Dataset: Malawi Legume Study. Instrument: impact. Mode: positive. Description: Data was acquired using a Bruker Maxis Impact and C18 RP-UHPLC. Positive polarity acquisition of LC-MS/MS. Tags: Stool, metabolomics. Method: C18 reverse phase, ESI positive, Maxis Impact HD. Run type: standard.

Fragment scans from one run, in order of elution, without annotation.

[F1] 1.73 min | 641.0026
strong (>30%): 602.0179 641.0009
medium (5-30%): 603.0157 582.0104 520.0056 287.9517 617.9688 637.9803 455.9831 542.0169 311.9455 638.9683 308.8535 537.9344 475.9919 164.9595 263.9561 358.0089

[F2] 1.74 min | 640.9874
strong (>30%): 602.0272
medium (5-30%): 582.0174 580.9335 120.0741 373.9346 396.0166 478.8635 603.0150 372.1112 415.9902 559.1335 561.4441 624.3943 243.9361 253.1107 583.0217 327.2435 332.9308

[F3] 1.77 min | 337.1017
strong (>30%): 337.0996
medium (5-30%): 173.0975 279.0562 300.9892 331.2107 139.0005
weak (<5%): 148.8934 151.1014 177.0855 335.1210 202.8422 292.9449 253.9141 298.2189 89.0621 221.1661 172.1425 226.8881

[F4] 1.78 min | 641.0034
strong (>30%): 641.0099 602.0240
medium (5-30%): 582.0153 455.9842 603.0524 601.9472 519.9969 502.9850 637.9768 283.2180 562.0278 227.8899 247.0163 353.9561 622.0477 317.9915 583.0192 167.0070

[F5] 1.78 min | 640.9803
strong (>30%): 602.0195
medium (5-30%): 603.0210 518.0023 302.9998 389.8531 217.0166 466.2348 215.0193 221.0387 587.0433 334.9519 460.1310 202.9791 386.4765 566.9509 622.0040 246.9127 351.9511

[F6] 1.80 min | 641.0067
strong (>30%): 641.0052 602.0253
medium (5-30%): 582.0262 603.0283 237.9378 290.9265 617.9778
weak (<5%): 297.2402 602.2510 611.7932 522.0198 269.9078 455.9828 622.9902 395.9425 484.0949 519.9482 553.9416

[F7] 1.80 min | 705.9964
strong (>30%): 644.0073
medium (5-30%): 623.0283 602.0281 622.0256 566.6021 381.0888 645.0252 677.9758 350.9367 594.8624 224.9790 447.9334 538.0082 578.4030 339.9971 371.9671 460.0680 246.9297

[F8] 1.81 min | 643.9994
strong (>30%): 641.0072 602.0330 641.5046
medium (5-30%): 642.0104 83.0243 440.8890 496.3883 395.6999 463.9467 267.9367 430.0195 640.7325 203.9570 614.7425 338.0065 351.9690 246.0014 311.9492

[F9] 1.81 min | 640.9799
strong (>30%): 602.0237
medium (5-30%): 562.0145 582.0109 603.0145 435.9877 455.9803 249.9175 546.7963 604.0257 335.2125 380.3887 227.9286 601.9149 293.0262 352.0277 499.8169 637.9622 115.0351

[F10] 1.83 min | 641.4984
strong (>30%): 602.0178 641.5002 582.0153
medium (5-30%): 500.0003 617.9741 622.0432 540.0111 601.8854 631.5386 311.9499 521.9925 248.9837 289.6841 291.9259 554.4145 336.9644 593.0333 380.8328

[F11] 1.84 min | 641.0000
strong (>30%): 640.9968 602.0222 603.0271 517.9949 582.0130 617.9633
medium (5-30%): 183.9375 245.1436 497.9729 541.9949 309.9540 601.8849 615.9908 455.9704 371.9664 482.9648 477.1662 601.9263

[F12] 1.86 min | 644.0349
strong (>30%): 641.0081 602.0189 641.5040
medium (5-30%): 637.9788 641.2500 415.9560 622.0703 562.0083 640.9398 622.0247 540.0172 604.9296 552.0204 373.9640 340.9570 499.9838 640.2702 640.8889

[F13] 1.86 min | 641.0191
strong (>30%): 602.0252 641.0130
medium (5-30%): 344.7562 637.9745 582.0187 434.9073 242.9197 322.0715 352.9415 540.0057 287.9442 465.0038 301.1400 603.0131 351.9613 406.9025 563.0171 326.9185

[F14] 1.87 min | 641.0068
strong (>30%): 641.0002 602.0275
medium (5-30%): 597.9660 389.8590 455.9822 599.0858 582.0325 186.9468 617.9619 480.9165 595.9099 541.9973 551.9698 461.9568 337.0926 576.1663 602.9200 617.0425

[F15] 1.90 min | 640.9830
strong (>30%): 602.0284
medium (5-30%): 541.9203 274.9299 622.0279 581.9999 595.1434 296.9358 414.9531 247.9175 510.3039 517.9990 227.9216 358.0958 613.2556 143.9832 183.9521 378.0598 178.0066

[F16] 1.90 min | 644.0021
strong (>30%): 644.0094
medium (5-30%): 602.0216 641.0059
weak (<5%): 603.0177 637.9765 642.0026 457.9708 604.0376 185.9478 582.0153 641.1562 641.4893 442.7087 287.9508 338.2076 396.3210 455.9534 270.9304

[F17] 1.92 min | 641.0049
strong (>30%): 641.0040 602.0226
medium (5-30%): 603.0258 622.0423 287.9430 582.0188 562.0098 583.0165 595.9600 396.9326 539.9993 518.0018 331.9589 300.8447 313.2046 329.9009 522.8612 597.9927

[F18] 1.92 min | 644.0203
strong (>30%): 644.0128
medium (5-30%): 641.0060 602.0180
weak (<5%): 582.0223 238.0002 641.0734 561.9946 642.0227 518.0287 538.0396 617.9673 248.9749 413.9701 578.8598 641.5044 311.9394 572.3868 622.0146

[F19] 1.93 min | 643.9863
strong (>30%): 602.0270 641.0008 641.5038 603.0260 562.0051
medium (5-30%): 337.0991 622.0284 642.0101 359.7859 225.9962 538.0095 325.1236 287.0110 499.9876 541.9920 557.5366 639.9887 344.9341

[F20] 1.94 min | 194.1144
strong (>30%): 194.1160
medium (5-30%): 135.0430 170.9704 89.0580 171.0358 149.1323 136.0456 173.0164
weak (<5%): 99.9884 175.1680

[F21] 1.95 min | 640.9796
strong (>30%): 602.0266
medium (5-30%): 582.0035 246.9173 540.0095 590.8852 475.7770 562.0197 582.9598 477.9901 584.3587 537.9821 298.9951 297.9902 433.9787 440.6777 454.0114 285.9526 316.0199

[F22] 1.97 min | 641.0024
strong (>30%): 641.0060 602.0284
medium (5-30%): 582.0220 309.9431 329.0099 517.9985 518.9864 186.9866 331.2144 501.9893 540.0076 583.0148 603.0255 351.9582 297.7151 361.9341 355.1512 627.9980

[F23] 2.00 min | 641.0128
strong (>30%): 641.0046 602.0297
medium (5-30%): 634.9542 411.0624 603.0334 204.9756 521.9039 519.9915 553.0406 501.9916 512.8157 226.9748 272.8647 281.9376 336.9466 541.9847 220.9793 294.9326

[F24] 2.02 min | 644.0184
strong (>30%): 644.0103
medium (5-30%): 641.0062 602.0222 641.5090
weak (<5%): 581.9894 642.0071 254.9480 336.8126 222.9859 641.3866 125.9772 373.0033 622.0359 222.9609 360.0517 365.8827 617.6661 529.0005

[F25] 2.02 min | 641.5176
strong (>30%): 602.0222 539.9979
medium (5-30%): 562.0104 603.0141 487.3745 306.9897 409.8484 374.9921 324.0645 247.0845 333.6512 312.9257 308.9650 453.3026 601.8694 315.0023 472.8988 520.9550

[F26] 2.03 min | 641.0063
strong (>30%): 641.0032
medium (5-30%): 602.0208 562.4790 562.0090 305.2501 349.2219
weak (<5%): 613.2505 149.0637 317.7400 383.7843 438.8197 455.9868 246.9378 415.8630 264.9296 269.9686 264.9706 558.0115

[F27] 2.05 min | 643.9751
strong (>30%): 640.9993 641.5188 602.0195 641.9859
medium (5-30%): 582.0485 603.0395 321.2607 542.0129 274.9498 377.9872 263.9575 451.4086 453.9397 382.1807 172.0960 357.2091 414.9611 460.8103

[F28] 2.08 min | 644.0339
strong (>30%): 602.0213 641.0143
medium (5-30%): 641.9937 459.9847 617.9838 603.0327 545.4640 185.9438 641.5070 571.4590 562.0104 356.7989 103.0633 575.9597 517.9992 289.2072 319.7088 496.5697

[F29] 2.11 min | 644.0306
strong (>30%): 602.0283 641.5035 641.0127 562.0188
medium (5-30%): 603.0269 582.0219 246.9203 495.4165 308.9248 612.4938 601.9891 422.9430 526.4975 641.9836 517.9987 520.7748 393.9639 489.9553

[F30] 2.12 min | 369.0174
strong (>30%): 360.0360 137.1250 288.9922 210.9293 156.9791 292.9798 186.9599 203.1776 228.9748 361.8006 361.0116 350.0021 354.8712 138.9847 161.1358 209.9580 228.9168 288.7081

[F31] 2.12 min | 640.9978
strong (>30%): 641.0026 602.0195
medium (5-30%): 542.0056 455.9872 603.0303 371.0773 248.9240 630.8994 637.8207 338.2347 637.9674 582.0186 185.9522 228.9090 247.9760 319.9951 237.9450 476.0221

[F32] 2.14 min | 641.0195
strong (>30%): 602.0245 541.9988
medium (5-30%): 622.0232 334.9631 455.9832 599.8716 395.9934 407.8761 238.9582 260.8108 582.0106 250.9347 631.9377 309.9390 476.9745 588.9769 242.9685 245.9983

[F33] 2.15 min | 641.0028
strong (>30%): 641.0075 602.0259
medium (5-30%): 486.4930 582.0057 573.9547 479.7690 149.9449 622.0228 149.0564 268.9836 287.9253 601.0102 170.9731 242.9264 263.0118 543.0668 622.0604 316.9471

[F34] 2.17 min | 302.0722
strong (>30%): 302.0741
medium (5-30%): 226.0266 300.2279 248.9396 217.9527 190.9192 250.9987 149.0918 212.9513 149.0248 239.1821

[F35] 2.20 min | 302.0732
strong (>30%): 302.0718
medium (5-30%): 166.1698 262.9435 198.9712 232.0910 276.1186 273.0539 290.2873 183.0735 254.0907
weak (<5%): 116.9636 258.1375 263.0417 146.0599 215.0598 285.1291 297.6926

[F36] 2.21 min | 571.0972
strong (>30%): 301.0705
medium (5-30%): 293.0119 302.0732 297.2387 303.0642 319.0803
weak (<5%): 301.0188 279.0862 490.0208 301.9619 510.8721 303.1799

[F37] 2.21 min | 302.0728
strong (>30%): 302.0697
medium (5-30%): 177.0040 279.0418 113.0558 213.9371 139.1411 237.9086 300.2297 117.0688 172.1161 135.1165 247.0630 259.0024 295.1185

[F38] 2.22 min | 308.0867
strong (>30%): 124.0840 308.0879 148.0517 123.0771 241.1042 204.0285 120.0438 271.0374 184.0061
medium (5-30%): 306.2697 279.1080 185.0044 191.0647 242.9444 303.1874 124.1540 125.0869 182.0098

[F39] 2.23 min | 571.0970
strong (>30%): 301.0700
medium (5-30%): 293.0125 302.0726 271.0267 294.0110
weak (<5%): 303.0627 301.1368 319.0784 363.0138 304.0721 297.2377

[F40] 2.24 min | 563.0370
strong (>30%): 293.0131
medium (5-30%): 345.0046 311.0244 271.0305 294.0159 363.0137 156.0092 293.2072 461.0420 334.0418 420.1856 292.9679 462.0938
weak (<5%): 292.9397 295.0144 439.8147 474.5196 489.0434

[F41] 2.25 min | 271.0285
strong (>30%): 156.0098 271.0299
medium (5-30%): 108.0449 92.0498 157.0128
weak (<5%): 158.0075

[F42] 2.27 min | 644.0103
strong (>30%): 644.0129
medium (5-30%): 641.0006 602.0154
weak (<5%): 641.5033 338.9941 322.2450 507.0013 641.9791 502.0863 582.0228 245.9229 251.9247 327.9958 351.0338 318.7106 602.8993 283.0427 285.9524

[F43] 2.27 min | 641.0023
strong (>30%): 641.0079 602.0203
medium (5-30%): 637.9813 582.0040 603.0385 541.9868 603.1769 526.9241 448.1180 393.9697 265.9457 520.0063 257.9297 410.0136 450.8876 532.9255 204.9768 289.9180

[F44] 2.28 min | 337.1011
strong (>30%): 337.1022
medium (5-30%): 335.2255 227.9232
weak (<5%): 312.9319 268.9846 321.2178 296.1288 239.0189 132.8843 203.0998 330.9241 250.9840 275.1107 212.0379 162.8979 223.1091 172.9492 331.3044

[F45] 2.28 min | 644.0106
strong (>30%): 644.0096
medium (5-30%): 641.0050 602.0199 641.5035
weak (<5%): 455.9867 622.0188 363.0123 308.6783 511.3363 641.9993 540.0051 208.9971 641.4122 507.0003 603.0432 374.9726 269.9278 149.0473

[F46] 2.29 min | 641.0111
strong (>30%): 641.0059 602.0318
medium (5-30%): 603.0198 245.9345 541.9985 323.0844 455.9939 186.9646 282.0129 351.9738 327.9563 269.9382 501.9809 595.2964 277.1714 206.9956 393.9693 430.8960

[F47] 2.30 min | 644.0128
strong (>30%): 644.0111
medium (5-30%): 641.0011 602.0231
weak (<5%): 455.9875 414.9609 460.9761 185.9475 425.4181 622.0433 603.0070 477.9819 640.9457 273.9712 409.4351 582.0092 311.0117 542.1469 564.9270

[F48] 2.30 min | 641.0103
strong (>30%): 602.0197 518.0012
medium (5-30%): 540.0038 478.0135 622.0306 562.0166 266.9232 636.4565 390.7382 410.8783 291.9146 555.9763 464.2458 327.9549 456.9947 500.7791 242.9965 247.9276

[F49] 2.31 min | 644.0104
strong (>30%): 644.0105
medium (5-30%): 641.5110 602.0230 641.0037
weak (<5%): 582.0242 465.9903 619.4736 289.3414 265.9414 393.9813 466.1476 498.0027 542.0063 642.0204 454.9985 455.9806 322.9829 500.4909

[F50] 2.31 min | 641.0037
strong (>30%): 641.0001 602.0228
medium (5-30%): 288.9290 309.9521 393.9680 210.9173 246.9246 416.8228 437.9865 559.3384 601.9755 451.2444 492.1172 603.0485 334.9241 348.4139 266.9201 515.8920

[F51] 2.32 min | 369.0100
strong (>30%): 358.0100 247.9271 360.3780 317.1782 286.1861 357.6658 268.9681 143.0803 177.1180 125.9914 337.1722 338.6729 170.9517 245.9333 332.0023 247.9568 258.9394 157.9213

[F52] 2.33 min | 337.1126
strong (>30%): 304.9294 328.9074 217.1393 332.2189 297.2119 331.1981 99.9871 189.0394 292.9916 335.1628 247.2059 335.1861 310.8958 164.9285 288.9331 211.1604

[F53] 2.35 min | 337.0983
strong (>30%): 337.1026
medium (5-30%): 335.1555 201.0124 220.9582 281.8838 220.0153
weak (<5%): 177.0040 204.9294 319.2769 208.0992 266.9497 313.2015 207.0157 216.9530 334.9281 182.9933 283.1097 258.2142

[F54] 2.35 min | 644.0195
strong (>30%): 644.0120
medium (5-30%): 641.0114 602.0261 582.0109 641.4946 641.9948
weak (<5%): 622.0178 542.0114 518.0045 372.8907 511.0606 528.9987 252.9339 283.2239 363.1497 420.8844 584.0172 398.9480

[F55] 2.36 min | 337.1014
strong (>30%): 337.1011
medium (5-30%): 254.1228
weak (<5%): 305.1448 197.2083 300.9500 215.0659 288.8728 165.0826 309.2038 318.2051 331.2091 330.9286 175.0287 289.0008 327.1440 335.2628

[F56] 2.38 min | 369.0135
strong (>30%): 358.0054 367.1375 247.9315 274.0095 364.2483 357.0182 273.9809 311.1211 329.1200 347.9946 297.0241 341.2228 352.2565 357.9727 296.9301 314.9682 331.9839 137.1249

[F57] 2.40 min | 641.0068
strong (>30%): 641.0027 602.0212
medium (5-30%): 562.0043 257.9468 622.0236 501.9897 542.0108 311.9466 270.9252 352.8282 394.2987 455.9812 290.9166 592.5113 355.0380 464.8734 542.5208 304.8868

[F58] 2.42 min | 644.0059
strong (>30%): 644.0130
medium (5-30%): 641.0069 602.0211
weak (<5%): 582.0083 538.0185 497.9935 371.9667 357.1978 465.8742 353.9597 517.9587 519.9995 637.9805 382.8818 462.9922 199.9702 641.5054 486.8957

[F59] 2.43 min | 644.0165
strong (>30%): 644.0151 641.0015
medium (5-30%): 602.0205 641.5091
weak (<5%): 641.4603 582.0275 239.9935 533.1919 601.9529 603.0215 622.0543 391.9701 605.0085 214.8943 289.9816 391.8387 622.8197 252.9772

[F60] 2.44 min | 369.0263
strong (>30%): 349.0114 337.9706 245.9393 159.1200 315.3320 365.0562 243.9373 247.9308 348.6915 345.2335 230.9639 213.9005 236.9260 249.9367 254.9064 314.0522 355.9514 357.2211

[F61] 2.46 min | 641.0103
strong (>30%): 602.0230 641.0043 582.0132
medium (5-30%): 603.0088 477.9845 568.6473 289.9972 423.9378 489.9290 356.0102 368.9568 459.9915 518.1213 637.9822 207.9607 309.1654 622.0271 312.9320

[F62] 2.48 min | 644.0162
strong (>30%): 644.0091
medium (5-30%): 602.0146 641.0007
weak (<5%): 641.5052 603.0219 499.9923 507.2483 245.9325 554.5779 541.9382 582.0139 622.0221 251.9251 614.1119 601.5834 203.9850 235.0671 284.9407

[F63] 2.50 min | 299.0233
strong (>30%): 297.2361 299.0274 184.0043
medium (5-30%): 297.1972 247.0817 251.9423 136.0407 195.0271 211.0366 276.9413 267.0647 189.1037 214.1147 213.1523 97.1038 116.0264 237.0002 257.2408

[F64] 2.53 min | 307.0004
strong (>30%): 306.9975
weak (<5%): 164.1085 105.0707 195.9618 223.9927 305.2273 132.0052 263.1731 304.2087 210.0509 252.0210 241.0819 98.9712 185.9735 194.0649 287.0169 299.1299 110.9770

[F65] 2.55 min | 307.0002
strong (>30%): 306.9972
medium (5-30%): 180.9902 252.9765
weak (<5%): 257.0429 246.0443 190.0299 288.8994 191.0294 128.1512 194.9460 135.0075 235.0516 231.9510 254.9715 147.9752 173.0839 235.0064 228.1988

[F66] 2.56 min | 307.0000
strong (>30%): 306.9984
medium (5-30%): 254.9464 74.9997 228.9538 275.7326 127.1527 174.1552 290.9898 303.0905 188.9996 180.0684 110.0605 215.0187 262.9927 290.8749 205.9804 227.0590 164.0277

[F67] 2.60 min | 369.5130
strong (>30%): 247.9302 359.2556 360.0001 243.9291 358.0139 365.9730 267.9412 348.0306 307.6729 338.0010 147.0654 212.9148 345.0184 338.7419 338.9832 195.0903 348.3597 194.0353

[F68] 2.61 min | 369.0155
strong (>30%): 369.0153 348.0113 360.0090 358.0107 311.9499 247.9313 338.1880 140.0885 277.0844 340.0087 227.9189 329.0071 354.9546 367.0032 328.7493 131.9618 222.9982
medium (5-30%): 245.9294

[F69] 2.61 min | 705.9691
strong (>30%): 644.0164
medium (5-30%): 622.0182 705.9732 398.0339 337.1013 582.0150 645.0034 583.4448 355.2119 325.2748 335.0759 516.9442 495.8844 532.1569 547.4003 675.6353 417.0633 375.2454

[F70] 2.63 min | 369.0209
strong (>30%): 349.0069 341.2361 276.9847 297.6993 316.9956 360.0074 249.9971 247.9224 348.7230 204.9678 313.9185 358.0095 220.9794 207.9503 309.2375 349.1580 183.9518 185.9366

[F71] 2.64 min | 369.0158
strong (>30%): 247.9384 185.9478 138.9910 359.9932 363.2297 230.9632 317.9995 339.7733 249.0230 282.9013 295.1667 79.0559 147.9502 297.9783 298.6881 319.2119 223.9651 366.8231

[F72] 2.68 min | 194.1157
strong (>30%): 194.1145 135.0441
medium (5-30%): 187.0728 181.1206 185.0208 84.9618 99.0221 177.9299 135.0006 99.9904 86.1073 167.0247

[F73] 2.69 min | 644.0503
strong (>30%): 641.0078 602.0235
medium (5-30%): 641.5107 328.0071 231.0906 641.2701 353.9568 542.0129 287.9445 601.8849 601.9642 617.9581 597.9602 613.0204 251.0553 289.8798 364.9724 392.9503

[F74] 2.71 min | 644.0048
strong (>30%): 644.0117
medium (5-30%): 641.0079 602.0226 641.5074
weak (<5%): 641.9953 641.2401 622.0236 497.9909 603.0211 592.8669 526.2643 540.0021 331.9441 461.1575 271.9334 400.1036 517.9880 640.5228
